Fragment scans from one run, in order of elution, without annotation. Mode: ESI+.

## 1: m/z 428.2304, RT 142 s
mz	428.2318	89.0596	133.0849	425.7216	166.0882	144.0766	251.0753	188.1056	426.2313	425.2191	181.0382	182.0898	210.1178	283.1732
int	100.00	12.89	10.72	5.02	3.83	2.88	2.55	2.51	2.49	1.97	1.95	1.95	1.51	1.51

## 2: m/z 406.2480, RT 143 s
mz	89.0593	133.0856	177.1108	124.0810	168.1082	146.0922	134.0904	102.0679	155.0988	80.0573	90.0618	260.1292	404.2117	237.1003
int	100.00	83.35	20.37	13.23	12.52	12.29	10.89	10.77	8.67	8.08	8.08	6.09	5.97	5.86

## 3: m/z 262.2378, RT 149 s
mz	262.2413	102.0916	84.0823	120.0806	243.1645	88.0755	205.0630	237.9804	132.9898	178.8927	131.0698	145.1215	239.0241	130.0886
int	100.00	17.11	12.31	12.01	12.01	11.41	10.21	10.21	9.91	9.61	9.31	9.31	9.31	9.01

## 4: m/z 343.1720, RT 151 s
mz	343.1714	341.1497	263.0821	242.1708	98.0979	297.0369	341.2770	156.0766	198.2523	130.0648	87.1004	256.2114	173.1354	223.0676
int	100.00	10.74	5.51	4.87	4.78	4.78	4.78	4.68	4.59	4.22	3.86	3.77	3.67	3.67

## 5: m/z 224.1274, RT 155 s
mz	224.1270	207.1046	148.0558	191.1130	181.9845	178.0091	197.1230	219.0503
int	100.00	12.32	10.89	10.60	9.45	8.02	8.02	7.45

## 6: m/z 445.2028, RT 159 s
mz	445.2046	443.2256	89.0599	191.1062	428.1496	443.2573	126.0894	273.9750	80.0550	107.0876	86.0581	210.1170	222.9915	124.0827
int	100.00	15.75	15.04	12.04	11.15	10.80	10.27	9.74	9.03	8.50	8.32	8.14	7.79	7.61

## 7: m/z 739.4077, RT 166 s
mz	739.4067	215.1241	216.1296	180.0988	737.3828	735.4500	345.1778	89.0586	133.0869	736.4457	265.1527	215.7643	303.1711	150.0926
int	100.00	1.91	1.69	1.65	1.49	1.29	1.23	1.22	1.08	1.02	0.95	0.83	0.82	0.75

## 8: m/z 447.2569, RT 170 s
mz	447.2553	430.3298	431.3304	273.2260	445.2511	428.3178	255.2092	100.0741	445.2225	109.0998	95.0863	140.1032	432.3366	133.0847
int	100.00	28.20	4.94	4.06	3.30	3.01	2.91	2.73	2.38	2.31	2.19	2.19	2.15	2.00

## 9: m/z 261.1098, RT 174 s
mz	261.1093	88.0787	214.2164	151.0747	215.2230	143.0890	170.1001	184.0731
int	100.00	22.86	17.46	11.74	9.21	8.57	8.57	4.13

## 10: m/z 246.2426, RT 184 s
mz	246.2445	184.1706	184.2097	228.2284	102.0940	242.1628	142.1196	218.2077	227.1278	106.0843	124.0836	226.2049
int	100.00	27.86	11.96	11.79	7.35	7.01	6.15	5.64	4.96	4.10	2.39	2.22

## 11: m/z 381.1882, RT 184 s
mz	381.1838	319.1509	221.1579	191.1417	133.0827	179.1402	323.1429	379.1834	159.1250	233.1495	261.0949	223.1355	241.1458	237.1461
int	100.00	18.55	12.88	12.50	12.31	11.74	10.23	9.85	9.47	9.09	9.09	8.33	8.33	8.14

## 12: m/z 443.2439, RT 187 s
mz	443.2441	95.0492	81.0687	425.2371	185.0928	441.3155	93.0688	105.0699	147.1163	109.0637	223.1089	389.2151	143.0826	407.2209
int	100.00	37.23	32.45	31.74	27.69	25.29	23.14	23.14	22.19	21.96	20.52	20.52	20.29	18.62

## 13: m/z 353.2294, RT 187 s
mz	353.2314	335.2147	351.2053	315.2025	178.0911	351.6645	186.9846	243.0855	295.1823	81.0723	105.0359	153.1544	197.1152	239.0386
int	100.00	9.03	6.87	5.99	5.20	5.20	4.81	4.81	4.61	4.22	4.02	3.92	3.92	3.83

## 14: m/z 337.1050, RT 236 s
mz	337.1038	335.2597	283.1114	223.1713	335.2215	151.1106	97.0283	320.2837	111.1182	294.8857	89.0627	332.1286	139.0771	165.1300
int	100.00	9.41	6.98	6.68	6.68	6.52	5.62	5.46	5.16	5.16	5.01	5.01	4.25	3.95

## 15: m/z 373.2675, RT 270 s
mz	227.2000	373.2697	109.0643	228.2080	355.2610	81.0686	121.0595	121.1002	371.2408	122.0640	266.1501	107.0869	110.1118	358.2751
int	100.00	45.31	13.42	10.04	7.68	6.58	5.40	5.40	4.81	4.39	4.30	4.14	4.14	4.14

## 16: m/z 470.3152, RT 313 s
mz	283.2627	284.2652	89.0593	133.0854	177.1108	239.2362	95.0853	85.1004	144.0768	188.1031	81.0706	97.0998
int	100.00	21.46	14.42	7.36	4.44	4.30	3.39	3.03	2.94	2.66	2.50	2.15

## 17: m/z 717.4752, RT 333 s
mz	717.4754	199.1688	309.2766	171.1375	200.1701	172.1399	714.5236	283.2673	133.0876	573.3590	364.2896	545.3312
int	100.00	2.69	2.64	2.58	2.06	1.52	1.06	0.92	0.74	0.74	0.62	0.57

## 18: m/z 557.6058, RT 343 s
mz	557.6050	319.2733	499.5721	554.6005	500.5773	89.0974	555.0898	275.2322	513.5655	554.6411	221.2379	301.2505	555.5923	121.1524
int	100.00	8.59	3.22	1.98	1.87	1.76	1.57	1.44	1.10	0.94	0.70	0.68	0.65	0.61

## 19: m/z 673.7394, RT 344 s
mz	673.7380	671.7198	557.6020	671.7985	144.1756	671.8826	171.2142	121.1554	440.5014	188.1839	481.4778	163.1818	342.3272	670.7912
int	100.00	3.78	1.69	1.28	1.03	0.91	0.85	0.81	0.62	0.60	0.60	0.56	0.56	0.56

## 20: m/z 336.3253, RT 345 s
mz	336.3250	224.1758	195.1296	194.1224	150.1228	152.1388	225.1785	110.1211
int	100.00	91.26	12.94	12.60	10.99	9.24	8.52	1.95

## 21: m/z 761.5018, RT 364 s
mz	761.5012	703.4971	451.2143	311.2956	759.4958	758.5615	757.5500	312.2988	495.2380	704.5045	533.2960	589.3541	464.2782	89.0581
int	100.00	3.45	2.97	2.73	2.15	1.24	1.18	1.13	1.05	0.93	0.85	0.74	0.68	0.57

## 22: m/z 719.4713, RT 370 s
mz	717.4774	719.4722	171.1377	227.2001	228.2035
int	100.00	65.33	16.47	15.34	2.03

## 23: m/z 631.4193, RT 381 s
mz	629.4241	631.4221	199.1691	171.1372	227.2005	571.4156
int	100.00	62.84	39.28	18.66	16.16	2.02

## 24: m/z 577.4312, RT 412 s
mz	311.2940	312.2983	557.4581	255.2303	227.1980	389.3379	558.4544	89.0574	475.3823	99.0798	228.2033	279.2317	575.4619	256.2336
int	100.00	16.65	15.33	14.73	13.37	6.21	6.19	6.13	6.04	5.08	4.76	4.73	4.19	3.93

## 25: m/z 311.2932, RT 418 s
mz	311.2959	309.1408	81.0706	123.1101	309.2769
int	100.00	5.38	4.46	4.00	3.23

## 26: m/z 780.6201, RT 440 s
mz	780.6199	227.1999	367.3559	311.2936	228.2030	255.2331	199.1677	143.1045	776.5222	175.1290	368.3605	89.0591	171.1413	777.5179
int	100.00	35.84	9.07	6.27	6.15	6.13	5.81	4.68	2.55	2.17	2.17	1.92	1.59	1.51

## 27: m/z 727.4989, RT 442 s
mz	727.4976	501.3037	319.1355	502.3058	228.2019	227.2018	723.5280	724.5370	527.3188	443.2946	503.3027	413.2569	264.2663	369.2217
int	100.00	20.84	4.18	3.63	3.38	2.64	1.77	1.53	1.46	1.36	1.10	1.09	1.01	0.93

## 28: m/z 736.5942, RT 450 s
mz	736.5947	227.1984	143.1053	311.2926	228.2018	255.2312	184.0747	117.0887	156.1007	283.2625	256.2310	733.4808	87.0412	157.1066
int	100.00	61.04	20.47	19.90	12.41	9.02	7.87	7.74	6.52	6.52	6.27	5.18	5.12	4.67

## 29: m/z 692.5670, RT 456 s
mz	692.5668	227.2000	228.2044	143.1060	311.2963	414.3087	109.1021	253.1926	553.5319	675.5286	255.2078	552.5264	415.3066	133.0962
int	100.00	33.98	7.04	5.83	5.77	5.47	4.54	2.85	2.66	2.31	2.14	2.07	1.94	1.90

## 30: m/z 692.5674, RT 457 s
mz	692.5679	227.2008	228.2030	143.1054	311.2931	414.3012	255.2269	199.1681	283.2603	312.2980	145.1041	552.5323	159.1160	253.1925
int	100.00	39.94	7.64	6.62	6.11	4.70	3.11	2.82	1.90	1.79	1.73	1.70	1.66	1.54

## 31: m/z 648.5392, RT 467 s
mz	648.5401	227.1999	199.1737	283.2624	645.4356	228.2024	262.2510	311.2906	646.6040	121.1023	256.2424	265.1573	325.2679	362.1447
int	100.00	38.84	7.23	6.29	5.86	5.67	5.20	4.54	3.07	2.60	2.60	2.60	2.32	2.27

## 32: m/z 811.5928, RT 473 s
mz	811.5923	809.6507	808.6495	199.1693	309.2779	310.2810	200.1728	311.2924	807.6457	529.3431
int	100.00	91.36	7.01	6.29	4.88	4.47	3.06	3.04	2.56	1.91

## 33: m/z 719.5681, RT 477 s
mz	255.2314	227.2001	256.2350	228.2033
int	100.00	98.58	15.64	13.43

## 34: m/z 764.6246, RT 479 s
mz	764.6237	227.1992	255.2313	283.2654	199.1687	171.1391	256.2327	228.2023	761.5143	311.2937	309.2736	719.5802	762.6332	762.4559
int	100.00	17.35	16.22	3.86	3.30	2.61	1.89	1.72	1.51	0.96	0.77	0.68	0.68	0.65

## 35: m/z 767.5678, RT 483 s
mz	767.5657	311.2927	764.6260	765.6354	395.3863	312.2972	199.1683	255.2295	309.2816	310.2808	396.4110	171.1372	200.1779	177.1134
int	100.00	13.39	12.95	4.72	3.31	2.86	2.47	2.28	2.11	1.88	1.42	1.23	1.22	1.18

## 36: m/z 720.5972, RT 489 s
mz	720.5975	255.2330	227.2011	395.3879	199.1685	283.2595	396.3909	256.2393	143.1056	311.2999	309.2772	157.1201	257.2408	106.0891
int	100.00	17.38	14.01	9.55	7.67	5.67	2.85	2.67	2.58	2.37	2.24	1.82	1.76	1.52

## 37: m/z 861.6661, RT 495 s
mz	227.1998	309.2784	857.6329	858.6347	310.2809	228.2026	859.6406	283.2623	353.3024	311.2935	229.2056
int	100.00	94.29	51.07	36.40	20.75	13.45	12.12	3.51	2.67	2.08	2.07

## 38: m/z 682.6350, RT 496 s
mz	682.6384	664.6249	665.6274	262.2528	298.2720	280.2621	309.2790	646.6083	666.6274	263.2570	311.2929	679.5787	647.6141	135.1159
int	100.00	92.77	46.48	43.16	27.03	25.24	22.75	22.41	12.48	11.38	10.07	10.00	9.80	7.79

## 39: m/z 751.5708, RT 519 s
mz	751.5709	748.6326	749.6324	227.2004	309.2750	228.2019	310.2838	283.2652
int	100.00	5.70	2.64	2.35	1.16	1.15	1.08	0.62

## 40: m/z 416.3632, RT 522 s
mz	151.0748	416.3637	191.1069	150.0672	152.0782	177.0882	123.0803	122.0719	205.1194	164.0810	173.0960	105.0694	149.0944	163.0769
int	100.00	86.62	21.08	15.86	14.58	7.87	6.67	5.33	4.33	3.29	3.13	2.97	2.89	2.56

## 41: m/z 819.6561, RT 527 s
mz	255.2313	283.2626	227.2000	311.2940	284.2659	256.2350	312.2972	228.2032	285.2706
int	100.00	95.56	44.34	39.75	18.79	15.36	7.82	6.12	2.23

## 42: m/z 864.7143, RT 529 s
mz	864.7133	255.2316	309.2786	862.6985	256.2345	227.2008	283.2614	311.2931	310.2805	284.2621	312.3008	228.2041	95.0839	337.3102
int	100.00	43.24	27.88	15.95	10.94	9.00	7.62	7.53	6.34	2.49	1.40	1.36	1.01	0.87

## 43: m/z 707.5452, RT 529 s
mz	707.5438	704.5464	704.6104	322.1654	705.5514	704.4996	425.2876	705.6021	227.2020	228.2057	309.2772	217.1254	175.1094	286.1438
int	100.00	3.56	2.93	1.47	1.36	1.28	1.24	1.07	0.88	0.88	0.64	0.62	0.59	0.58

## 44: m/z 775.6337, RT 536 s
mz	255.2316	283.2631	227.2007	311.2943	256.2346	284.2666	228.2027	312.2994
int	100.00	87.11	39.04	33.28	16.35	14.62	7.21	5.20

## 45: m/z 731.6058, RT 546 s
mz	255.2312	311.2937	227.2000	283.2634	256.2352	284.2641	312.2970	228.2031	285.2730	257.2382	121.1001	327.2939
int	100.00	80.52	78.37	74.71	17.11	15.01	14.73	9.85	3.17	2.26	2.15	2.15

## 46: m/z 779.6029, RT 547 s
mz	779.6010	776.6600	777.6660	255.2297	227.2012	283.2615	256.2347	311.2916	309.2791
int	100.00	37.96	15.08	4.21	3.88	2.44	2.25	1.73	1.34

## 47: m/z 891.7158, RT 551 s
mz	283.2625	284.2656	255.2303	311.2937	285.2679
int	100.00	18.14	12.36	9.80	2.08

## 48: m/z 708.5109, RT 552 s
mz	663.4521	495.2653	664.4533	439.2030	607.3905	327.0764	496.2687	383.1403	551.3282	708.5122	608.3926	440.2094	552.3298	251.0472
int	100.00	60.55	52.00	47.92	37.11	35.57	26.64	24.23	21.19	17.31	11.14	10.48	8.70	7.55

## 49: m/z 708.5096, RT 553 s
mz	663.4540	495.2652	439.2039	664.4594	607.3926	327.0779	496.2702	383.1405	551.3306	440.2073	708.5197	251.0474	608.3942	665.4597
int	100.00	68.70	33.35	31.45	21.61	18.04	16.52	15.17	12.57	12.21	11.87	10.99	8.23	6.10

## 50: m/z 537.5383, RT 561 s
mz	282.2811	299.3048	537.5369	281.2959	283.2830	300.3090	284.2898	215.8788	254.2573	95.0904	119.0829
int	100.00	51.71	51.46	37.70	18.55	12.27	4.32	2.78	2.47	2.31	2.00

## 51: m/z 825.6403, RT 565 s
mz	825.6454	283.2628	284.2678	821.7018	822.7014
int	100.00	2.94	1.72	1.68	1.09

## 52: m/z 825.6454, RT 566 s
mz	825.6455	283.2639	284.2666	821.6906	569.4056	822.7012
int	100.00	3.29	1.84	1.40	0.75	0.69

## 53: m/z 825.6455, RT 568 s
mz	825.6451	283.2652	284.2667	821.6954	569.4021	822.6863
int	100.00	3.26	1.79	0.87	0.71	0.62

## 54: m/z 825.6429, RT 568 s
mz	825.6451	283.2650	284.2649	821.6906	822.6947	227.2090
int	100.00	4.58	2.19	2.01	0.94	0.51

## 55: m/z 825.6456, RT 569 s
mz	825.6449	283.2621	284.2663	821.7012	257.2468	311.2920	822.6962	823.6442	569.4082	822.4438
int	100.00	3.00	2.96	1.37	1.15	0.69	0.58	0.56	0.55	0.54

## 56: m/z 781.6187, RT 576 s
mz	781.6176	283.2629	525.3824	778.6849	284.2573	777.6595	711.3637
int	100.00	1.75	1.05	1.00	0.78	0.63	0.54

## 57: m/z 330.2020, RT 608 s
mz	207.1225	124.0861	83.0617	148.0852	165.1116	272.8814	84.0412	206.1257	190.0978	227.2013	208.1303	220.8868	123.8775	166.1191
int	100.00	81.59	21.48	16.37	11.77	11.77	10.23	9.21	8.95	8.95	8.44	8.44	7.93	7.42

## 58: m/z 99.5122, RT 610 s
mz	97.0097	92.9481	88.0074	74.9379	89.9509
int	100.00	12.12	8.73	7.32	5.91

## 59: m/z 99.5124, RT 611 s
mz	97.0101	88.0041	96.0093	78.9985	98.0059	97.1002	87.0031	89.0016
int	100.00	41.14	25.51	15.81	10.86	9.33	8.57	7.62

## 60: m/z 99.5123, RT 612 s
mz	97.0092	88.0051	96.0092	87.0052	98.0058	89.0016	92.9509	74.9336
int	100.00	37.26	35.33	26.93	21.45	16.46	7.42	5.16

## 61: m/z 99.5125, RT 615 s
mz	96.0093	97.0094	87.0057	88.0062	77.9992	98.0084	88.0238	90.9488	92.9296	86.9235	89.0000	87.0810	86.8915
int	100.00	83.40	63.28	30.62	16.76	16.32	7.73	7.73	7.29	3.94	3.64	2.62	2.04

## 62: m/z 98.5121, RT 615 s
mz	96.0102	87.0050	88.0248	77.9998	96.9929	95.0137	88.0067
int	100.00	64.79	41.89	27.47	16.55	13.02	11.62

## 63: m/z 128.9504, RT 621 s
mz	128.9517	114.9696	115.9720	115.1553	116.9723
int	100.00	82.28	16.75	10.84	10.84

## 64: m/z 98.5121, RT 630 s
mz	96.0096	87.0039	86.0089	95.0100	90.9482
int	100.00	63.62	16.91	12.00	3.09

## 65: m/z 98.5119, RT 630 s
mz	96.0087	87.0048	90.9500	86.0076
int	100.00	48.29	17.15	2.70

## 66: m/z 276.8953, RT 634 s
mz	231.9325	213.9244	169.9326	254.9491	197.8883	186.9375	211.9244	201.9213	215.8973	203.9366	201.9432	202.9585	219.9375	192.9149
int	100.00	65.14	64.79	39.14	27.64	25.66	23.35	22.03	22.03	19.41	18.75	18.75	17.43	16.44

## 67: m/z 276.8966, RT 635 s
mz	213.9215	231.9295	253.8767	169.9333	203.9408	201.9241	204.9496	276.8990	252.9288	164.8948	173.8710	105.0687	226.8938	179.8799
int	100.00	65.82	63.28	39.31	36.43	26.51	24.28	23.33	22.68	18.85	17.25	15.33	14.70	13.73

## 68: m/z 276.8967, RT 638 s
mz	253.8808	186.9348	203.9393	213.9244	231.9342	167.9147	169.9340	252.9328	254.8798	254.9415	214.9169	183.9106	179.8735	167.9384
int	100.00	62.30	61.91	57.13	47.61	25.81	25.81	25.00	24.60	23.41	20.24	17.07	15.48	15.08

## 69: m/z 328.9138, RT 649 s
mz	282.8830	226.8931	263.9038	280.8882	89.0611	208.8805	281.9233	190.8721	197.8900	180.8907	224.8977	252.8945	170.9207	264.8694
int	100.00	79.35	32.62	22.83	18.91	15.87	15.43	14.78	13.26	13.05	11.96	11.74	10.65	10.22

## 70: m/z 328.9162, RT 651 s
mz	226.8916	282.8854	280.8865	224.8977	263.9101	283.8821	190.8732	162.8760	180.8875	264.8115	254.8846	281.9139	230.8609	127.8604
int	100.00	90.38	21.19	20.23	17.35	16.19	14.26	11.56	10.41	10.41	10.02	10.02	9.25	9.06

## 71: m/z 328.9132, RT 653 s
mz	226.8925	282.8829	208.8824	180.8871	263.9057	225.8974	254.8950	200.8672	264.8723	224.8936	264.8926	305.8976	190.8667	280.8942
int	100.00	97.02	33.08	22.14	22.14	21.14	20.90	20.64	17.16	15.42	14.67	13.93	13.68	12.68

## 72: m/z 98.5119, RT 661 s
mz	96.0086	87.0035	90.9452	82.9982	95.9659	96.1101
int	100.00	76.37	19.09	11.56	9.95	5.11

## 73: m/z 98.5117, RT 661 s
mz	87.0036	96.0114	86.0061	91.0428	95.0103	86.0821	90.9491	89.9395	96.0885
int	100.00	96.29	35.01	11.41	10.61	10.08	7.69	6.10	2.92

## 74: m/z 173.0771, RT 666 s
mz	149.9368	173.0791	89.9382	148.9749	130.9653	131.9300	142.9697	113.9600	122.0197	151.0158	131.9524	133.9318	126.9930	157.9604
int	100.00	45.83	31.27	22.91	17.63	16.74	14.54	14.10	13.66	12.34	11.90	11.90	10.57	7.49

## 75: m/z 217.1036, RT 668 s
mz	217.1062	169.9526	125.0667	115.9424	189.9285	84.9582	93.0696	175.1175	104.9624	145.9663	153.9443	155.9989	148.9772	201.1676
int	100.00	13.79	10.88	8.75	8.75	8.22	8.22	7.96	7.43	7.43	6.90	6.63	5.57	5.30

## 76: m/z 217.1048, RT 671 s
mz	217.1061	144.9824	151.9454	128.9191	176.9789	92.9013	186.9463	175.9799	133.9303
int	100.00	11.69	10.46	8.92	8.62	8.31	8.00	7.69	6.77

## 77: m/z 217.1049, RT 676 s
mz	217.1035	128.9518	151.9405	199.1376	169.9583	168.9538	181.1585	149.9956	191.0085	123.1198	167.0917	193.9615	198.1820	188.9823
int	100.00	14.61	9.74	9.36	7.68	6.93	6.74	5.99	5.80	4.87	4.87	4.87	4.50	4.31

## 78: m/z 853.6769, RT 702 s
mz	853.6757	283.2640	849.7229	284.2654	311.2933	312.2999	850.7295	808.0036	851.7403	851.5361
int	100.00	6.77	4.46	3.75	3.71	3.61	2.75	2.28	0.78	0.54

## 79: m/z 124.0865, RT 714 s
mz	124.0858	123.0951	124.2222
int	100.00	15.75	5.53

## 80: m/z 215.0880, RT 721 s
mz	116.0697	172.9591
int	100.00	95.40

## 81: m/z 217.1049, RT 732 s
mz	217.1054	132.0807
int	100.00	16.22

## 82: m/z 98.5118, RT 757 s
mz	96.0085	87.0053	90.9477	87.0542
int	100.00	84.91	14.82	9.40

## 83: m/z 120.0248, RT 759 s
mz	97.0155	106.0164	113.9621	117.9568	94.9442	85.0046	85.9446	101.9405	77.9291	78.9297	108.9619	95.9453	109.9280
int	100.00	42.85	25.00	25.00	22.02	21.42	16.66	16.66	16.08	16.08	16.08	12.50	7.14

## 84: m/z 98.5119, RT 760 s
mz	97.0103	96.0094	87.0042	86.0065	88.0039	89.0004	96.0462	91.9617	95.9577
int	100.00	86.62	85.35	59.42	26.78	22.18	15.48	8.37	5.44

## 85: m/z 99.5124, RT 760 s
mz	96.0092	87.0040	97.0109	88.0058	95.9446	78.9997	89.0007	92.9453	97.1293	90.9434	97.0855	96.0953
int	100.00	80.08	52.64	23.77	9.51	8.41	8.41	7.13	6.95	6.58	3.47	2.93

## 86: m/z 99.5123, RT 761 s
mz	87.0038	97.0098	96.0090	88.0052	90.9480	98.0077	78.9987	87.0661	95.9849	87.0270	89.9454	89.0022	91.9479
int	100.00	69.34	58.74	20.75	10.38	7.29	6.51	5.85	3.86	3.42	3.42	3.20	2.98

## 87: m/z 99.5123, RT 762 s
mz	96.0089	97.0098	87.0037	88.0029	98.0079	87.0939	87.0299	78.9997	90.9428
int	100.00	80.42	52.20	31.67	10.33	5.56	4.37	3.97	2.52

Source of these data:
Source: Homo sapiens
MS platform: maXis
Method: maXis QTOF LC-MS
Project: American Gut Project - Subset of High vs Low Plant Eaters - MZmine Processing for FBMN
